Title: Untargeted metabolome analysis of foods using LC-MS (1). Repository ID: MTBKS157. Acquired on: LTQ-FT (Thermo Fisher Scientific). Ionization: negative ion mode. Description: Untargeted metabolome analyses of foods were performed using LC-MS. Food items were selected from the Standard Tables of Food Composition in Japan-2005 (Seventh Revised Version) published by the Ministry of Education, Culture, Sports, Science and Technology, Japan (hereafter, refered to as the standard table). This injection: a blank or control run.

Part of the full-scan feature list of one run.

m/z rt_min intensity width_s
339.236 100.14 5.8e3 10
454.274 100.14 3.0e3 11
297.153 100.19 2.3e3 44
429.245 100.23 1.5e4 13
297.244 100.23 1.5e4 79
265.148 100.23 1.1e4 53
407.284 100.27 7.3e3 13
371.226 100.32 2.9e3 135
389.273 100.32 2.7e3 153
439.219 100.32 2.7e3 49
331.249 100.32 2.5e3 87
407.266 100.36 2.2e4 61
315.254 100.36 1.5e4 26
461.235 100.36 1.1e4 130
477.211 100.36 3.7e3 84
430.248 100.36 3.7e3 23
446.243 100.36 3.5e3 18
492.127 100.36 3.0e3 41
490.130 100.36 2.9e3 36
1033.843 100.40 2.9e3 67
375.257 100.40 2.8e3 31
647.110 100.40 2.8e3 15
353.216 100.44 4.0e3 123
489.193 100.44 3.6e3 84
389.237 100.44 3.5e3 158
435.242 100.44 3.2e3 102
1343.903 100.44 2.7e3 202
400.255 100.44 2.3e3 74
407.284 100.49 9.5e3 54
339.236 100.49 7.0e3 20
357.247 100.49 6.0e3 88
403.252 100.49 3.6e3 87
531.249 100.49 3.3e3 48
475.232 100.49 2.7e3 51
397.255 100.53 3.0e4 38
429.245 100.53 2.2e4 161
443.224 100.53 2.2e4 140
313.239 100.53 3.4e3 102
325.184 100.53 2.7e3 139
523.217 100.53 2.6e3 51
454.274 100.57 8.4e3 31
799.534 100.57 3.3e3 54
255.197 100.57 2.6e3 36
424.970 100.57 2.3e3 30
431.242 100.61 7.8e3 99
457.203 100.61 6.5e3 92
563.838 100.61 4.7e3 279
446.243 100.61 4.0e3 18
463.232 100.61 3.8e3 71
690.581 100.61 3.1e3 18
520.718 100.61 2.9e3 277
613.851 100.61 2.7e3 18
574.327 100.61 2.6e3 36
453.264 100.61 2.4e3 15
285.244 100.65 1.0e4 38
475.214 100.65 9.9e3 133
521.220 100.65 5.9e3 51
425.213 100.65 5.2e3 110
691.399 100.65 3.7e3 8
647.529 100.65 3.0e3 23
519.715 100.65 2.3e3 274
693.516 100.70 3.6e3 28
1348.941 100.70 3.4e3 28
430.248 100.74 4.8e3 66
462.238 100.74 2.5e3 115
507.204 100.74 2.4e3 107
407.266 100.78 2.4e4 25
520.340 100.78 3.3e3 54
311.223 100.78 2.3e3 54
411.234 100.82 1.5e4 46
467.233 100.82 7.8e3 225
421.263 100.82 4.7e3 133
454.274 100.87 8.9e3 20
788.441 100.87 3.7e3 31
339.236 100.91 7.2e3 31
485.253 100.95 4.1e3 99
613.833 100.95 2.9e3 33
690.560 100.95 2.6e3 33
473.253 100.99 4.2e3 54
517.348 100.99 2.6e3 279
467.251 100.99 2.4e3 41
531.971 101.08 3.2e3 38
407.266 101.12 2.8e4 18
444.227 101.12 3.6e3 64
611.609 101.12 2.4e3 194
594.964 101.16 2.4e4 59
297.244 101.21 3.2e4 38
530.967 101.21 2.2e4 54
444.246 101.21 1.2e4 66
446.243 101.21 4.4e3 38
253.254 101.25 1.3e4 54
613.818 101.25 2.6e3 13
339.236 101.33 6.1e3 36
673.509 101.33 2.6e3 89
397.255 101.42 2.9e4 44
454.275 101.46 9.3e3 36
733.548 101.46 2.8e3 164
357.247 101.51 5.0e3 51
824.146 101.55 3.6e3 13
690.546 101.55 2.9e3 23
613.821 101.55 2.8e3 25
453.265 101.55 2.4e3 51
552.438 101.55 2.4e3 33
479.852 101.55 2.3e3 20
496.350 101.59 2.6e3 28
454.274 101.63 1.1e4 23
446.243 101.63 4.8e3 15
271.228 101.63 2.7e3 136
723.508 101.67 4.2e3 74
461.116 101.67 3.9e3 10
678.544 101.72 4.8e3 51
430.248 101.72 4.0e3 69
1092.243 101.72 3.0e3 87
783.494 101.72 2.5e3 20
253.254 101.76 3.2e4 25
444.245 101.76 1.4e4 41
412.238 101.76 3.5e3 145
351.231 101.76 2.7e3 20
737.488 101.76 2.4e3 31
315.254 101.80 8.9e4 28
723.527 101.80 5.0e4 25
691.519 101.80 1.2e4 56
446.243 101.80 5.9e3 33
631.516 101.80 5.5e3 15
659.529 101.80 4.0e3 66
705.499 101.80 3.3e3 104
707.515 101.80 2.6e3 61
709.530 101.84 5.4e3 48
311.169 101.84 3.8e3 141
520.342 101.84 3.2e3 41
520.467 101.84 2.8e3 282
383.242 101.84 2.7e3 28
797.127 101.89 1.1e4 13
824.146 101.89 6.8e3 15
431.242 101.89 6.1e3 66
413.231 101.89 5.7e3 163
313.239 101.89 3.0e3 26
690.564 101.89 2.9e3 54
784.449 101.93 4.4e4 23
794.478 101.93 1.6e4 20
1088.799 101.93 6.8e3 20
796.473 101.93 5.0e3 18
1081.769 101.93 3.9e3 23
532.131 101.93 2.8e3 41
570.199 101.93 2.4e3 74
1078.769 101.97 1.1e4 18
496.350 101.97 3.0e3 20
836.479 101.97 2.5e3 18
425.240 102.01 6.8e3 97
339.236 102.01 6.0e3 15
1354.021 102.01 3.1e3 64
403.252 102.06 3.0e3 59
325.257 102.06 2.7e3 125
1089.245 102.10 4.0e3 92
643.534 102.10 2.9e3 33
441.281 102.10 2.8e3 126
379.244 102.14 2.6e3 20
613.834 102.18 2.8e3 49
407.266 102.23 3.8e4 69
1091.244 102.23 3.9e3 94
444.227 102.23 3.3e3 43
1090.246 102.23 3.1e3 87
400.255 102.23 2.9e3 77
454.274 102.27 1.2e4 28
339.236 102.27 4.7e3 46
453.265 102.40 3.1e3 54
639.503 102.44 3.7e3 41
690.553 102.44 3.0e3 28
424.958 102.44 2.4e3 33
797.127 102.48 2.9e4 13
824.146 102.48 1.2e4 13
807.156 102.48 8.3e3 10
269.212 102.48 4.5e3 36
677.486 102.48 2.8e3 51
408.287 102.48 2.2e3 59
397.255 102.52 3.7e4 92
399.252 102.52 1.1e4 213
675.524 102.52 1.1e4 43
689.504 102.52 3.5e3 48
657.514 102.52 3.3e3 43
941.841 102.52 2.7e3 36
631.534 102.52 2.6e3 33
440.287 102.52 2.3e3 51
671.493 102.52 2.3e3 20
299.259 102.57 1.7e5 33
707.532 102.57 7.9e4 36
661.545 102.57 3.8e4 33
693.535 102.57 3.9e3 48
625.524 102.57 3.3e3 36
690.538 102.57 3.1e3 20
645.550 102.57 3.1e3 33
621.508 102.57 2.9e3 30
599.526 102.57 2.5e3 28
841.134 102.61 4.0e3 282
737.508 102.61 2.8e3 87
759.637 102.61 2.7e3 28
767.499 102.65 3.5e3 38
560.762 102.65 3.3e3 282
453.265 102.65 2.9e3 18
1034.678 102.65 2.7e3 18
613.816 102.65 2.4e3 25
705.553 102.65 2.3e3 33
517.969 102.65 2.3e3 277
398.258 102.69 7.2e3 121
343.268 102.69 7.0e3 189
367.247 102.69 4.6e3 28
721.129 102.69 3.9e3 33
705.518 102.69 3.5e3 41
703.574 102.69 2.6e3 31
837.614 102.69 2.6e3 33
449.328 102.73 2.2e3 31
407.284 102.82 7.3e3 125
583.353 102.82 4.1e3 216
430.248 102.82 2.7e3 26
710.544 102.86 2.7e3 152
463.343 102.86 2.5e3 26
407.266 102.91 4.5e4 16
325.257 102.91 3.2e3 57
519.337 102.95 7.4e3 252
513.238 102.95 5.9e3 210
447.236 102.95 2.7e3 75
722.129 102.95 2.4e3 31
439.284 102.99 7.0e3 226
445.246 102.99 3.0e3 21
723.126 102.99 2.4e3 16
445.239 103.21 4.6e4 144
408.269 103.21 8.7e3 180
503.209 103.21 7.0e3 129
453.265 103.21 2.7e3 23
690.560 103.25 2.3e3 74
397.255 103.30 2.3e4 103
711.537 103.30 2.9e3 37
765.557 103.30 2.5e3 175
597.314 103.34 3.7e3 247
755.510 103.34 2.9e3 122
409.263 103.34 2.8e3 167
443.242 103.38 1.3e5 141
453.271 103.38 8.7e4 192
407.266 103.38 4.7e4 42
470.262 103.38 7.5e3 70
575.321 103.43 8.5e3 221
505.206 103.43 3.1e3 103
574.329 103.69 4.5e3 216
633.291 103.82 4.2e3 203
573.324 103.91 2.1e4 257
446.243 104.04 3.2e3 26
679.547 104.13 5.3e3 170
871.146 104.17 7.7e3 16
898.166 104.17 5.7e3 16
444.246 104.21 6.7e3 38
741.530 104.21 3.9e3 152
555.314 104.21 2.4e3 56
517.262 104.26 8.0e3 216
441.281 104.26 3.1e3 80
398.258 104.35 3.1e3 43
446.243 104.39 3.0e3 16
600.343 104.44 4.2e3 135
723.519 104.44 2.7e3 70
405.287 104.48 3.1e3 135
1043.246 104.53 2.5e3 46
678.554 104.57 5.6e3 150
381.260 104.57 2.6e3 111
463.274 104.62 4.0e3 198
755.528 104.62 3.4e3 147
473.271 104.62 3.3e3 109
680.550 104.62 2.5e3 106
1027.254 104.66 2.7e3 67
454.275 104.75 4.0e3 16
1019.223 104.75 3.4e3 72
451.292 104.75 3.2e3 119
471.274 104.80 8.6e3 170
519.259 104.80 3.7e3 191
871.147 104.84 2.0e4 16
898.166 104.84 9.3e3 16
687.579 104.84 8.9e3 170
441.263 104.84 8.5e3 150
881.176 104.84 4.5e3 16
1025.255 104.84 2.7e3 88
495.347 104.89 1.4e4 219
565.343 104.89 4.5e3 206
804.507 104.93 1.2e4 24
501.285 104.93 9.5e3 147
1017.225 104.93 7.9e3 80
497.344 104.93 5.5e3 209
1080.769 104.93 4.9e3 27
795.481 104.93 4.9e3 77
796.474 104.93 4.6e3 46
645.131 104.93 4.4e3 11
425.240 104.93 3.8e3 59
1089.800 104.98 4.2e3 30
626.724 105.12 1.1e5 12
632.715 105.12 1.0e4 16
770.658 105.12 7.3e3 12
693.024 105.12 5.1e3 7
547.094 105.12 5.0e3 7
804.570 105.12 3.2e3 14
1175.379 105.12 3.0e3 16
336.859 105.16 6.0e5 14
628.719 105.16 5.2e5 12
482.789 105.16 4.0e5 12
774.650 105.16 2.0e5 9
480.794 105.16 6.1e4 14
920.581 105.16 6.1e4 14
334.864 105.16 5.4e4 16
772.655 105.16 5.0e4 12
190.929 105.16 4.2e4 16
554.720 105.16 4.0e4 14
190.928 105.16 4.0e4 16
1066.513 105.16 3.7e4 12
700.650 105.16 3.2e4 14
846.581 105.16 2.9e4 12
918.586 105.16 2.6e4 12
408.789 105.16 2.4e4 16
978.478 105.16 2.3e4 12
625.641 105.16 2.1e4 16
1212.444 105.16 1.9e4 14
992.511 105.16 1.9e4 9
335.862 105.16 1.8e4 16
771.572 105.16 1.6e4 12
843.105 105.16 1.4e4 21
1210.448 105.16 1.4e4 9
562.956 105.16 1.4e4 19
1064.517 105.16 1.4e4 14
964.837 105.16 1.4e4 21
612.650 105.16 1.3e4 19
614.745 105.16 1.3e4 19
1265.986 105.16 1.3e4 22
517.720 105.16 1.3e4 19
962.255 105.16 1.2e4 21
844.585 105.16 1.2e4 12
967.433 105.16 1.2e4 19
750.211 105.16 1.2e4 21
957.443 105.16 1.1e4 13
959.687 105.16 1.1e4 19
1120.625 105.16 1.1e4 19
698.654 105.16 1.1e4 12
1124.128 105.16 1.1e4 19
1214.445 105.16 1.1e4 14
561.199 105.16 1.0e4 19
560.324 105.16 1.0e4 19
677.028 105.16 1.0e4 19
552.724 105.16 9.8e3 12
1031.443 105.16 9.8e3 11
778.645 105.16 9.6e3 12
699.643 105.16 9.5e3 9
562.076 105.16 9.5e3 21
885.513 105.16 9.5e3 16
516.976 105.16 9.4e3 19
1249.307 105.16 9.3e3 6
747.094 105.16 9.2e3 21
519.215 105.16 9.0e3 21
976.482 105.16 8.8e3 14
1101.378 105.16 8.7e3 13
1127.654 105.16 8.7e3 19
658.639 105.16 8.6e3 12
673.226 105.16 8.3e3 21
481.136 105.16 8.2e3 21
610.570 105.16 8.1e3 19
1122.374 105.16 8.1e3 19
1122.413 105.16 7.8e3 14
989.433 105.16 7.5e3 16
483.725 105.16 7.5e3 19
563.839 105.16 7.3e3 21
675.756 105.16 7.3e3 21
618.691 105.16 7.2e3 9
518.840 105.16 7.2e3 19
1125.889 105.16 7.0e3 19
847.077 105.16 6.8e3 19
624.729 105.16 6.7e3 16
990.516 105.16 6.6e3 12
1177.376 105.16 6.6e3 9
917.502 105.16 6.6e3 9
609.647 105.16 6.5e3 14
839.170 105.16 6.5e3 19
613.696 105.16 6.3e3 21
769.577 105.16 6.3e3 12
1343.901 105.16 6.0e3 16
326.830 105.16 5.9e3 16
1064.443 105.16 5.9e3 12
987.438 105.16 5.8e3 9
486.785 105.16 5.7e3 16
1348.941 105.16 5.7e3 19
146.938 105.16 5.6e3 19
518.466 105.16 5.6e3 19
586.709 105.16 5.6e3 14
479.852 105.16 5.6e3 19
674.488 105.16 5.5e3 21
1358.374 105.16 5.5e3 11
615.798 105.16 5.4e3 21
1070.509 105.16 5.4e3 9
625.727 105.16 5.4e3 16
472.760 105.16 5.4e3 14
559.453 105.16 5.3e3 19
483.076 105.16 5.3e3 19
1354.023 105.16 5.2e3 19
813.582 105.16 5.1e3 16
966.133 105.16 5.1e3 21
832.546 105.16 5.1e3 16
924.577 105.16 5.1e3 12
955.448 105.16 4.9e3 13
